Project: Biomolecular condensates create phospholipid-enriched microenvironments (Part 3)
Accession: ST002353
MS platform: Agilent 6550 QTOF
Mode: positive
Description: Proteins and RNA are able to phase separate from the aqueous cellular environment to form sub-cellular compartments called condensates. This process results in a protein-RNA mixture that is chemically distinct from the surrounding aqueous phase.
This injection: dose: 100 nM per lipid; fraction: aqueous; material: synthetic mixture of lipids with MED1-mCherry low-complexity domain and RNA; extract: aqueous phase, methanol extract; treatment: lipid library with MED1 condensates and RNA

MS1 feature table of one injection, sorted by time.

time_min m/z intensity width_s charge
27.54 137.054 2.7e4 29 -
27.54 227.195 2.5e4 29 -
27.54 255.226 2.1e4 29 -
27.54 193.116 1.5e4 29 -
27.54 201.082 1.4e4 29 -
27.54 258.171 1.4e4 22 -
27.54 211.126 1.2e4 29 -
27.54 266.178 1.2e4 29 -
27.54 275.159 1.2e4 29 -
27.54 264.237 1.1e4 24 -
27.54 279.224 1.1e4 29 -
27.55 227.130 1.4e4 44 -
27.55 102.092 1.1e4 102 -
27.55 270.144 1.0e4 6 -
27.55 133.051 9.5e3 6 -
27.57 229.180 1.1e4 31 -
27.57 241.146 9.6e3 9 -
27.59 328.206 3.0e4 29 -
27.59 220.136 2.6e4 29 -
27.59 187.091 2.4e4 29 -
27.59 420.327 2.1e4 29 -
27.59 207.169 1.8e4 22 -
27.59 242.169 1.4e4 29 -
27.59 358.218 1.4e4 29 -
27.59 233.184 1.4e4 29 -
27.59 227.123 1.4e4 22 -
27.59 240.161 1.4e4 29 -
27.59 275.250 1.2e4 29 -
27.59 371.261 1.1e4 21 -
27.59 249.140 1.1e4 29 -
27.59 269.204 9.8e3 10 -
27.62 177.083 3.6e4 29 -
27.62 163.033 3.6e4 29 -
27.62 204.109 3.1e4 29 -
27.62 322.232 2.4e4 29 -
27.62 171.133 1.9e4 29 -
27.62 201.106 1.4e4 29 -
27.62 198.151 1.3e4 29 -
27.62 195.168 1.3e4 29 -
27.62 102.086 1.1e4 29 -
27.65 138.086 2.5e4 29 -
27.65 197.075 2.2e4 29 -
27.65 95.080 2.1e4 29 -
27.65 195.132 1.7e4 29 -
27.65 175.106 1.7e4 11 -
27.65 155.101 1.6e4 29 -
27.65 247.088 1.5e4 29 -
27.65 273.215 1.3e4 29 -
27.65 281.244 9.2e3 11 -
27.67 203.134 2.5e4 29 -
27.67 213.106 1.6e4 29 -
27.67 173.082 1.2e4 29 -
27.67 233.110 1.0e4 9 -
27.72 195.096 3.2e4 29 -
27.72 247.200 1.4e4 29 -
27.72 281.169 1.4e4 29 -
27.72 253.172 1.4e4 29 -
27.72 247.220 1.4e4 29 -
27.72 143.075 1.1e4 29 -
27.72 122.091 1.1e4 29 -
27.72 211.199 9.6e3 9 -
27.72 327.073 9.2e3 7 -
27.73 155.065 3.1e4 29 -
27.73 205.081 2.3e4 29 -
27.73 341.192 2.1e4 29 -
27.73 255.153 2.1e4 29 -
27.73 310.119 1.9e4 29 -
27.73 303.195 1.9e4 29 -
27.73 340.209 1.4e4 29 -
27.73 251.122 1.3e4 29 -
27.73 99.039 1.2e4 29 -
27.73 229.082 1.1e4 29 -
27.75 223.126 1.5e4 73 -
27.78 229.180 1.2e4 10 -
27.82 223.098 1.0e4 11 -
27.82 177.057 9.8e3 16 -
27.83 197.119 1.0e4 11 -
27.85 291.231 1.4e4 11 -
27.85 283.264 1.2e4 25 -
27.85 339.224 9.7e3 19 -
27.90 143.107 1.0e4 10 -
27.90 215.164 9.4e3 6 -
27.92 275.257 1.2e4 48 -
27.92 111.081 1.1e4 14 -
27.92 121.064 1.1e4 33 -
27.92 133.051 1.0e4 11 -
27.92 247.170 9.3e3 7 -
27.97 253.247 9.5e3 10 -
28.03 259.198 1.6e4 9 -
28.03 227.130 1.4e4 51 -
28.03 313.147 1.0e4 14 -
28.05 159.103 1.1e4 8 -
28.05 352.234 9.6e3 8 -
28.08 283.267 1.2e4 19 -
28.08 229.179 1.1e4 7 -
28.08 386.255 1.0e4 11 -
28.08 228.233 1.0e4 6 -
28.11 264.243 9.8e3 7 -
28.13 102.092 1.2e4 43 -
28.13 267.231 1.1e4 20 -
28.13 133.051 1.0e4 19 -
28.15 175.106 1.5e4 9 -
28.21 137.097 1.1e4 13 -
28.25 121.064 9.9e3 25 -
28.26 259.198 1.6e4 36 -
28.28 291.231 1.4e4 7 -
28.28 211.206 1.0e4 6 -
28.28 269.209 1.0e4 5 -
28.28 270.144 9.5e3 6 -
28.30 232.156 1.2e4 55 -
28.31 219.104 1.9e4 36 -
28.31 177.057 1.1e4 18 -
28.31 386.253 9.8e3 19 -
28.35 199.098 1.0e4 12 -
28.40 229.180 1.1e4 14 -
28.40 269.210 9.9e3 11 -
28.46 291.230 1.3e4 8 -
28.46 249.147 1.1e4 54 -
28.50 267.231 9.5e3 7 -
28.50 281.249 9.4e3 9 -
28.53 313.147 9.9e3 11 -
28.55 449.289 1.1e4 172 -
28.59 111.081 1.1e4 40 -
28.59 143.107 1.1e4 24 -
28.59 229.181 1.0e4 11 -
28.63 177.057 1.1e4 13 -
28.73 227.129 1.3e4 12 -
